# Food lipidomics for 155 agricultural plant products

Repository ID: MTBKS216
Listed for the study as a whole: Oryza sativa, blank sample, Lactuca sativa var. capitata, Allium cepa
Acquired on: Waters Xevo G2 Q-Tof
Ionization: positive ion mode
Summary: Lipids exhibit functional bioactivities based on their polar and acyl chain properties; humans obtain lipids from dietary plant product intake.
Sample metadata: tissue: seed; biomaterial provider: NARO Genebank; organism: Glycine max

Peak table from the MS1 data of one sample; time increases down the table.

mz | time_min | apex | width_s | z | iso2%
894.750 | 12.24 | 1.3e3 | 2 | - | -
183.103 | 12.24 | 8.7e2 | 14 | - | -
897.739 | 12.24 | 7.2e2 | 2 | - | -
895.736 | 12.24 | 5.6e2 | 2 | - | -
211.132 | 12.24 | 7.8e2 | 9 | - | -
171.108 | 12.25 | 5.8e2 | 1 | - | -
171.145 | 12.25 | 8.4e2 | 3 | - | -
441.296 | 12.25 | 5.6e2 | 4 | - | -
413.263 | 12.25 | 8.9e2 | 7 | - | -
901.791 | 12.25 | 7.0e2 | 2 | - | -
444.400 | 12.26 | 9.5e2 | 6 | - | -
195.121 | 12.26 | 9.3e2 | 2 | - | -
209.077 | 12.27 | 8.8e2 | 1 | - | -
897.768 | 12.27 | 8.2e2 | 3 | - | -
173.085 | 12.27 | 7.7e2 | 1 | - | -
898.792 | 12.28 | 1.4e3 | 5 | - | -
114.091 | 12.28 | 7.6e2 | 2 | - | -
187.128 | 12.28 | 6.7e2 | 2 | - | -
903.802 | 12.28 | 5.8e2 | 2 | - | -
444.389 | 12.28 | 6.8e2 | 3 | - | -
199.168 | 12.28 | 5.9e2 | 2 | - | -
188.959 | 12.28 | 1.5e3 | 15 | - | -
309.224 | 12.28 | 9.0e2 | 2 | - | -
125.110 | 12.28 | 8.3e2 | 1 | - | -
225.113 | 12.29 | 7.7e2 | 2 | - | -
444.392 | 12.30 | 9.7e2 | 3 | - | -
205.089 | 12.30 | 6.6e2 | 3 | - | -
1030.966 | 12.30 | 6.5e2 | 3 | - | -
899.786 | 12.31 | 1.0e3 | 3 | - | -
420.321 | 12.32 | 1.7e3 | 8 | 1 | -
897.759 | 12.32 | 1.3e3 | 3 | - | -
115.073 | 12.32 | 1.1e3 | 1 | - | -
413.269 | 12.32 | 6.2e2 | 4 | - | -
427.382 | 12.32 | 1.9e3 | 1 | - | -
267.152 | 12.32 | 6.5e2 | 3 | - | -
211.138 | 12.32 | 6.3e2 | 2 | - | -
393.290 | 12.32 | 5.6e2 | 4 | - | -
151.098 | 12.33 | 1.1e3 | 23 | - | -
195.125 | 12.33 | 8.4e2 | 3 | - | -
205.085 | 12.33 | 6.3e2 | 2 | - | -
874.781 | 12.33 | 1.1e3 | 6 | - | -
901.782 | 12.33 | 1.0e3 | 2 | - | -
269.250 | 12.33 | 5.7e2 | 2 | - | -
714.506 | 12.34 | 5.8e2 | 4 | - | -
193.156 | 12.34 | 7.6e2 | 2 | - | -
185.120 | 12.35 | 1.1e3 | 2 | - | -
171.152 | 12.35 | 9.2e2 | 7 | - | -
187.130 | 12.35 | 6.1e2 | 3 | - | -
309.223 | 12.35 | 6.3e2 | 3 | - | -
227.128 | 12.35 | 1.3e3 | 9 | 1 | -
167.106 | 12.35 | 7.2e2 | 5 | - | -
450.350 | 12.36 | 6.5e2 | 2 | - | -
225.150 | 12.36 | 6.1e2 | 2 | - | -
201.112 | 12.36 | 5.6e2 | 2 | - | -
399.346 | 12.36 | 1.7e3 | 8 | - | -
900.792 | 12.36 | 1.3e3 | 10 | - | -
872.764 | 12.36 | 8.5e2 | 4 | - | -
114.092 | 12.36 | 7.7e2 | 3 | - | -
157.087 | 12.36 | 7.0e2 | 3 | - | -
848.766 | 12.36 | 5.7e2 | 2 | - | -
898.806 | 12.37 | 7.8e2 | 3 | - | -
876.809 | 12.37 | 7.7e2 | 2 | - | -
894.761 | 12.37 | 6.2e2 | 4 | - | -
894.741 | 12.38 | 7.0e2 | 2 | - | -
444.400 | 12.38 | 9.4e2 | 2 | - | -
870.756 | 12.38 | 6.9e2 | 5 | - | -
279.159 | 12.39 | 2.2e3 | 14 | - | -
205.087 | 12.39 | 1.1e3 | 3 | - | -
246.178 | 12.39 | 6.9e2 | 2 | - | -
195.119 | 12.39 | 1.1e3 | 1 | - | -
371.314 | 12.39 | 8.5e2 | 5 | - | -
896.782 | 12.39 | 7.7e2 | 2 | - | -
139.052 | 12.39 | 6.1e2 | 3 | - | -
899.786 | 12.39 | 7.9e2 | 3 | - | -
237.175 | 12.39 | 7.1e2 | 3 | - | -
225.112 | 12.39 | 6.4e2 | 2 | - | -
449.335 | 12.40 | 1.0e3 | 9 | - | -
193.148 | 12.40 | 8.7e2 | 3 | - | -
901.800 | 12.40 | 7.2e2 | 6 | - | -
875.775 | 12.40 | 6.5e2 | 1 | - | -
171.149 | 12.41 | 1.1e3 | 4 | - | -
195.121 | 12.41 | 6.5e2 | 1 | - | -
169.086 | 12.42 | 1.3e3 | 5 | - | -
188.956 | 12.42 | 1.2e3 | 3 | - | -
872.776 | 12.42 | 8.2e2 | 3 | 1 | -
215.121 | 12.42 | 7.6e2 | 2 | - | -
198.158 | 12.42 | 5.6e2 | 2 | - | -
371.307 | 12.42 | 8.1e2 | 3 | - | -
428.387 | 12.42 | 7.8e2 | 2 | - | -
171.102 | 12.42 | 7.5e2 | 2 | - | -
714.503 | 12.42 | 6.4e2 | 3 | - | -
902.802 | 12.43 | 1.0e3 | 6 | - | -
413.266 | 12.43 | 8.7e2 | 2 | - | -
153.091 | 12.43 | 5.7e2 | 4 | - | -
267.129 | 12.43 | 5.6e2 | 3 | - | -
427.378 | 12.43 | 2.0e3 | 13 | - | -
413.269 | 12.43 | 9.0e2 | 2 | - | -
195.126 | 12.44 | 7.2e2 | 2 | - | -
894.753 | 12.44 | 6.9e2 | 1 | - | -
898.778 | 12.45 | 1.7e3 | 4 | - | -
171.147 | 12.45 | 9.5e2 | 2 | - | -
213.112 | 12.45 | 7.2e2 | 1 | - | -
874.793 | 12.45 | 1.1e3 | 2 | - | -
444.393 | 12.45 | 6.7e2 | 3 | - | -
900.804 | 12.46 | 1.3e3 | 9 | 1 | -
193.144 | 12.46 | 1.1e3 | 6 | - | -
444.405 | 12.46 | 8.8e2 | 5 | - | -
255.127 | 12.46 | 8.2e2 | 2 | - | -
449.338 | 12.46 | 7.7e2 | 3 | - | -
207.159 | 12.46 | 5.7e2 | 4 | - | -
897.773 | 12.46 | 1.4e3 | 8 | - | -
211.129 | 12.46 | 9.9e2 | 3 | - | -
449.330 | 12.46 | 7.8e2 | 2 | - | -
399.343 | 12.46 | 1.3e3 | 3 | - | -
227.130 | 12.46 | 1.0e3 | 5 | - | -
117.090 | 12.46 | 8.8e2 | 2 | - | -
139.042 | 12.47 | 8.0e2 | 1 | - | -
309.228 | 12.47 | 6.4e2 | 2 | - | -
201.113 | 12.47 | 6.2e2 | 11 | - | -
195.120 | 12.47 | 8.6e2 | 3 | - | -
1018.974 | 12.47 | 6.3e2 | 2 | - | -
420.315 | 12.48 | 1.5e3 | 5 | - | -
441.297 | 12.48 | 1.1e3 | 2 | - | -
714.494 | 12.48 | 7.2e2 | 2 | - | -
876.792 | 12.48 | 6.2e2 | 1 | - | -
211.132 | 12.48 | 1.1e3 | 1 | - | -
900.773 | 12.48 | 8.1e2 | 2 | - | -
899.793 | 12.48 | 7.2e2 | 5 | - | -
873.763 | 12.48 | 6.9e2 | 2 | - | -
875.787 | 12.48 | 6.1e2 | 4 | - | -
877.810 | 12.48 | 5.9e2 | 2 | - | -
116.107 | 12.49 | 7.7e2 | 2 | - | -
187.125 | 12.49 | 6.7e2 | 2 | - | -
279.160 | 12.49 | 1.7e3 | 2 | - | -
111.080 | 12.49 | 9.0e2 | 2 | - | -
896.749 | 12.49 | 1.6e3 | 1 | - | -
872.767 | 12.50 | 1.1e3 | 4 | - | -
428.384 | 12.50 | 7.6e2 | 3 | - | -
166.959 | 12.50 | 1.2e3 | 1 | - | -
874.796 | 12.50 | 9.4e2 | 2 | - | -
255.162 | 12.50 | 8.0e2 | 3 | - | -
111.093 | 12.50 | 5.7e2 | 2 | - | -
371.317 | 12.51 | 1.1e3 | 4 | - | -
197.116 | 12.51 | 9.5e2 | 2 | - | -
714.504 | 12.51 | 7.0e2 | 2 | - | -
183.106 | 12.51 | 9.4e2 | 3 | - | -
903.810 | 12.51 | 7.8e2 | 3 | - | -
182.192 | 12.51 | 6.3e2 | 5 | - | -
169.088 | 12.52 | 1.0e3 | 6 | - | -
185.122 | 12.52 | 6.4e2 | 3 | - | -
894.747 | 12.53 | 6.3e2 | 4 | - | -
211.137 | 12.53 | 5.9e2 | 2 | - | -
309.218 | 12.53 | 5.8e2 | 3 | - | -
171.101 | 12.53 | 5.6e2 | 5 | - | -
436.338 | 12.53 | 5.6e2 | 4 | - | -
280.164 | 12.53 | 6.4e2 | 1 | - | -
187.100 | 12.53 | 6.2e2 | 2 | - | -
213.149 | 12.53 | 5.8e2 | 2 | - | -
874.776 | 12.53 | 1.2e3 | 4 | - | -
155.108 | 12.53 | 8.1e2 | 3 | - | -
195.121 | 12.53 | 6.8e2 | 2 | - | -
904.834 | 12.53 | 5.6e2 | 2 | - | -
170.132 | 12.54 | 2.1e3 | 4 | - | -
896.763 | 12.54 | 1.5e3 | 6 | 1 | -
185.086 | 12.54 | 6.8e2 | 2 | - | -
190.958 | 12.54 | 1.4e3 | 15 | - | -
139.048 | 12.54 | 1.1e3 | 2 | - | -
444.399 | 12.54 | 6.9e2 | 2 | - | -
450.342 | 12.54 | 5.6e2 | 2 | - | -
399.347 | 12.55 | 1.3e3 | 6 | - | -
876.800 | 12.55 | 1.0e3 | 3 | 1 | -
169.085 | 12.55 | 9.2e2 | 2 | - | -
1019.974 | 12.55 | 1.3e3 | 4 | - | -
902.806 | 12.55 | 1.2e3 | 4 | - | -
901.797 | 12.55 | 5.7e2 | 5 | - | -
1018.960 | 12.56 | 1.3e3 | 5 | - | -
227.129 | 12.56 | 1.2e3 | 4 | - | -
444.407 | 12.56 | 1.1e3 | 2 | - | -
449.339 | 12.56 | 7.5e2 | 4 | - | -
371.311 | 12.56 | 7.0e2 | 4 | - | -
897.781 | 12.56 | 6.7e2 | 5 | - | -
193.143 | 12.57 | 1.1e3 | 16 | - | -
245.138 | 12.57 | 6.6e2 | 2 | - | -
167.106 | 12.57 | 6.1e2 | 1 | - | -
251.184 | 12.57 | 1.9e3 | 9 | - | -
183.102 | 12.57 | 9.0e2 | 6 | - | -
413.265 | 12.57 | 7.8e2 | 5 | - | -
338.336 | 12.57 | 6.8e2 | 3 | - | -
393.292 | 12.58 | 6.9e2 | 2 | - | -
171.136 | 12.58 | 5.9e2 | 1 | - | -
269.174 | 12.58 | 5.8e2 | 1 | - | -
279.171 | 12.58 | 7.1e2 | 2 | - | -
217.111 | 12.59 | 9.0e2 | 2 | - | -
151.108 | 12.59 | 6.6e2 | 2 | - | -
227.119 | 12.59 | 1.7e3 | 2 | - | -
195.130 | 12.59 | 1.6e3 | 1 | - | -
171.149 | 12.59 | 9.7e2 | 7 | - | -
898.770 | 12.59 | 9.3e2 | 1 | - | -
227.127 | 12.60 | 1.0e3 | 2 | - | -
169.085 | 12.60 | 9.4e2 | 3 | - | -
